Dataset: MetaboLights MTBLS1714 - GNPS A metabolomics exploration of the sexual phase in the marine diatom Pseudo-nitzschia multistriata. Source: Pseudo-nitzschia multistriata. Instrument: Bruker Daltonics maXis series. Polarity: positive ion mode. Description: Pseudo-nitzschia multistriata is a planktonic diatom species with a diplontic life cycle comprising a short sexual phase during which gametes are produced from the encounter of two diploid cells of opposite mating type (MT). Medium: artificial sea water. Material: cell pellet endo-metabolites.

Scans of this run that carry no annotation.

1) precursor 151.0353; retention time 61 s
110.0089 100
68.9822 76
66.0189 42
128.0196 32
82.0140 23
86.9929 17
111.0102 14
96.9884 14
69.9832 12
112.0062 10

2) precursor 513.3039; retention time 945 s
513.3033 100
184.0737 13
104.1071 8

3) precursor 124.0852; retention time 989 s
124.0871 100
122.0965 23
84.9595 8
83.0608 6

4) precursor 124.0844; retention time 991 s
124.0871 100
122.0964 24
83.0608 5

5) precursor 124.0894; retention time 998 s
124.0870 100
122.0965 23
83.0605 6

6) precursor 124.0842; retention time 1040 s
124.0871 100
122.0967 26
83.0606 5

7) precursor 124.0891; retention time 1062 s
124.0871 100
122.0965 23
83.0609 7

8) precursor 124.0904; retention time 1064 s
124.0872 100
122.0964 18
83.0607 5

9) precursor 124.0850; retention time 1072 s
124.0871 100
122.0964 21
83.0606 4

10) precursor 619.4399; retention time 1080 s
619.4390 100
227.9265 19
228.9112 12
247.9330 11
229.9221 11
245.9363 11
243.9391 11
212.9156 10
248.9162 10
225.9314 8

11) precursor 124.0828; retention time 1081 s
122.0969 100
83.0603 24
79.0541 24

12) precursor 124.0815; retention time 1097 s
122.0966 100
83.0606 19

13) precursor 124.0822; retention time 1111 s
122.0964 100
83.0608 31
82.0647 19

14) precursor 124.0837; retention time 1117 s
124.0870 100
122.0966 33
83.0604 5

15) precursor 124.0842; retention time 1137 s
124.0871 100
122.0966 23
83.0605 5

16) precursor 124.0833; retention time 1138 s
124.0871 100
122.0966 26
83.0606 8
106.0647 4

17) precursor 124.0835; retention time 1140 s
124.0870 100
122.0961 26

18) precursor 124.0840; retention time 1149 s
124.0871 100
122.0967 24
83.0604 4
107.0722 3

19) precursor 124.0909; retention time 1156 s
124.0871 100
122.0966 34
83.0602 6

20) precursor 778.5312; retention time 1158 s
184.0733 100
86.0962 15
124.9998 12
185.0772 7
778.5355 5

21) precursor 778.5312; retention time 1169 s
184.0736 100
86.0965 19
125.0002 12
778.5365 6
185.0768 5

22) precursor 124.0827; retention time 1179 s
122.0964 100
83.0604 18
106.0653 11

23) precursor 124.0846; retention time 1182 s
124.0872 100
122.0966 35
83.0608 6
79.0540 5

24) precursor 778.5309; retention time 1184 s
184.0736 100
86.0963 11
125.0003 10
185.0770 5
778.5384 4

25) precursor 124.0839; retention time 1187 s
124.0872 100
122.0965 36
83.0598 4

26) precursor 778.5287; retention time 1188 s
184.0737 100
86.0962 11
125.0001 10
185.0777 6
778.5356 6
98.9837 2
166.0628 2

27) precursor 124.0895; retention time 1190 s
124.0872 100
122.0966 31
83.0600 5

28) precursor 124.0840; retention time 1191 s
124.0870 100
122.0964 27
83.0606 5

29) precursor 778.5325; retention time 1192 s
184.0733 100
86.0964 15
124.9998 14
185.0762 8
778.5371 5

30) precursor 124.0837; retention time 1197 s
124.0870 100
122.0964 36
83.0609 5
82.0651 4

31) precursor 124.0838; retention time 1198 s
124.0872 100
122.0964 31
83.0603 5
106.0645 4

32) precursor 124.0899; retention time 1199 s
124.0870 100
122.0966 37
83.0608 5
77.0387 3

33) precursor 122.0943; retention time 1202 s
122.0966 100
83.0603 10
77.0386 6

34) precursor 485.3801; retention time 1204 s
485.3814 100

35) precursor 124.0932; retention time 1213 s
122.0965 100
106.0652 15
82.0655 11
79.0542 10

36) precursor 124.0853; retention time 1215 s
124.0872 100
122.0967 30
83.0604 5
106.0652 3

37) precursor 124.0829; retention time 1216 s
122.0965 100
83.0606 23
106.0652 11
79.0540 10

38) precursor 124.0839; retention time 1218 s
124.0872 100
122.0966 35
83.0603 7

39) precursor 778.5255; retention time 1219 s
184.0737 100
86.0967 15
125.0002 13
185.0774 5

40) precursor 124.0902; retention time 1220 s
124.0870 100
122.0966 34
83.0601 5
77.0382 4
106.0657 3

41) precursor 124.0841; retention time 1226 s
124.0870 100
122.0964 36
83.0605 4
82.0647 3

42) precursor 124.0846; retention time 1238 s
124.0869 100
122.0963 26
83.0601 6
106.0650 2
82.0649 2

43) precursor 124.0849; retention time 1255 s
124.0869 100
122.0963 35
83.0604 7
106.0646 3
82.0651 3

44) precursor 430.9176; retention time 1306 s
226.9516 100
90.9766 77
158.9640 71
429.3174 32
227.9547 5

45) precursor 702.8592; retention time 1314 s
226.9520 100
90.9769 33
362.9272 25
158.9640 8
294.9397 8
430.9134 7
227.9543 4

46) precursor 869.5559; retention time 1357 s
869.5562 100
487.2493 49
593.2746 32
591.2599 20
459.2189 18
488.2540 17
460.2239 16
531.2404 15
473.2338 15
444.2314 12

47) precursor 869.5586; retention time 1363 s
869.5577 100
487.2487 42
593.2748 17
591.2605 16
488.2523 14
459.2182 11
473.2319 11
474.2391 10
592.2640 10
531.2384 9

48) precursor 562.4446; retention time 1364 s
562.4445 100
320.2202 4
226.9525 3

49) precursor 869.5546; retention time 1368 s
869.5579 100
487.2490 48
591.2604 17
473.2333 17
488.2526 17
459.2542 12
445.2382 12
474.2389 12
593.2739 11
459.2168 11

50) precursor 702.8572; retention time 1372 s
226.9516 100
90.9768 35
362.9275 25
294.9402 10
430.9138 7
158.9639 5

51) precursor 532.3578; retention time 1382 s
532.3589 100
226.9515 12
90.9764 5

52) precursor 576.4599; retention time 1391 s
576.4602 100
265.9622 5

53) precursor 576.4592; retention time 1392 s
576.4595 100
334.2344 3
129.9881 3

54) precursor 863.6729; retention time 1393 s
863.6725 100
317.2086 6
861.6514 5
609.4499 4

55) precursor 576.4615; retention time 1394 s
576.4593 100
334.2357 4

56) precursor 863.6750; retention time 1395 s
863.6725 100
317.2076 5
861.6613 5

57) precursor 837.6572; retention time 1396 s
837.6564 100
226.9517 39
90.9766 33
362.9260 32
430.9130 26
836.0754 21
835.5731 19
158.9637 17
835.6415 8
294.9398 7

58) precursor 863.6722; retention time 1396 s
863.6709 100
226.9527 5
317.2087 5
861.6504 4

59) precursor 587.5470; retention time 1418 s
587.5486 100
226.9524 5

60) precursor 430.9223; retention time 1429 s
226.9516 100
158.9642 81
90.9765 64
429.3181 26
227.9563 4

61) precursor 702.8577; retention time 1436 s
226.9521 100
90.9768 26
362.9269 23
294.9406 11
158.9649 7
430.9164 5

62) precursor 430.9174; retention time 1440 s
226.9519 100
158.9644 95
90.9768 60
429.3191 38
227.9554 5

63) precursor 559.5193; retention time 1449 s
559.5182 100

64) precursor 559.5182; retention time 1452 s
559.5175 100
559.3828 5

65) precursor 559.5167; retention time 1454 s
559.5178 100

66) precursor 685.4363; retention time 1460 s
685.4354 100

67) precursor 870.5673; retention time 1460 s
460.2251 100
533.2548 79
593.2754 78
461.2322 76
459.2180 72
445.2025 41
433.2386 37
505.2233 35
446.2088 33
431.1866 32

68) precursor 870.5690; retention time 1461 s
460.2256 100
593.2764 84
533.2556 83
461.2329 77
459.2187 71
445.2030 40
433.2394 38
505.2240 35
446.2096 33
870.5666 31

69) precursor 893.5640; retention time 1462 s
539.2419 100
893.5558 61
540.2453 39
615.2590 33
510.2025 23
616.2612 13
524.2174 12
511.2063 8
541.2489 6
525.2213 4

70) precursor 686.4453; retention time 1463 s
685.4356 100
686.4395 48

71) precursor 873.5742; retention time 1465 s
871.5729 100
593.2754 39
460.2248 38
533.2548 34
461.2316 32
873.5796 25
459.2180 23
594.2791 17
445.2022 16
534.2579 15

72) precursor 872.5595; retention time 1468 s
460.2255 100
593.2759 92
533.2553 88
461.2323 80
459.2184 62
445.2029 42
433.2389 39
505.2239 38
446.2092 36
594.2795 35

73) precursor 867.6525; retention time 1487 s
593.2761 100
533.2552 80
460.2253 75
459.2177 53
461.2330 42
445.2026 29
433.2383 29
592.2681 28
431.1872 28
505.2240 21

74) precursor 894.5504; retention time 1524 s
539.2411 100
894.5581 94
615.2571 66
540.2454 44
510.2014 39
616.2601 31
524.2173 23
511.2062 14
541.2476 10
495.1776 9

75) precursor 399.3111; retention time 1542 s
399.3084 100
129.9876 17

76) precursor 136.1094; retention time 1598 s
136.1124 100
121.0887 16
120.0806 11
106.0660 6
122.0843 5
134.0961 5

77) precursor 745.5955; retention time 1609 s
745.5965 100
743.5799 9

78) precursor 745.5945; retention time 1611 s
745.5949 100
743.5803 9

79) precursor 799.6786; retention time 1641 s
799.6785 100
226.9518 30
797.6635 22
90.9767 21
158.9650 9
543.4372 6
430.9154 4
362.9269 4
216.9233 3

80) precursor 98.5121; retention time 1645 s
87.0041 100
77.9987 41
72.9370 40
88.0044 24
81.9375 22
96.0094 20
82.9966 18
97.0095 17
78.9988 14
57.9345 10

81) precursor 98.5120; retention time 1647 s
87.0039 100
77.9986 41
72.9371 39
81.9373 22
82.9965 19
96.0093 15
88.0042 12
55.9341 9
97.0095 8
68.9933 6

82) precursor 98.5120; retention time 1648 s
87.0040 100
77.9986 62
82.9964 32
72.9371 27
96.0094 16
81.9375 13
88.0045 11
68.9933 9
78.9990 7
97.0096 5

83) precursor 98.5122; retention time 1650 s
87.0040 100
77.9987 59
82.9966 30
72.9371 29
96.0094 16
81.9374 14
68.9935 9
88.0043 8
78.9991 6
86.0064 6

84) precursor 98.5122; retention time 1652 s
87.0040 100
77.9987 54
72.9373 30
82.9965 22
81.9376 17
96.0095 17
68.9934 7
88.0043 6
55.9345 5
86.0064 4

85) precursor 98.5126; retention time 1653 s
87.0041 100
77.9988 59
72.9371 30
82.9965 26
96.0093 17
81.9374 16
68.9935 11
86.0062 5
88.0047 5
55.9343 5

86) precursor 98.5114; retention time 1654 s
87.0039 100
77.9987 49
72.9371 31
82.9964 23
81.9374 16
96.0093 16
88.0046 6
68.9932 5
86.0063 5
55.9345 4

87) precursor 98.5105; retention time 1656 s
87.0041 100
77.9987 55
72.9371 30
82.9966 20
81.9376 16
96.0096 15
68.9937 7
88.0045 5
97.0095 5
55.9344 4

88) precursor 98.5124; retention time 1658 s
87.0039 100
77.9987 47
72.9370 44
81.9373 24
82.9966 23
96.0093 17
55.9343 9
88.0042 7
68.9933 7
96.9994 4

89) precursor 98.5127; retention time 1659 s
87.0040 100
77.9986 54
82.9965 31
72.9371 29
96.0094 17
81.9374 14
68.9935 9
88.0043 6
55.9345 4
96.9997 4

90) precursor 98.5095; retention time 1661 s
87.0039 100
77.9987 43
72.9370 37
81.9373 22
82.9964 18
96.0094 14
55.9344 8
68.9931 5
88.0042 5
97.0095 4

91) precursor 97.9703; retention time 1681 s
87.0041 100
77.9986 44
72.9370 33
81.9374 19
96.0094 18
82.9968 17
55.9345 8
68.9931 7
86.0059 4
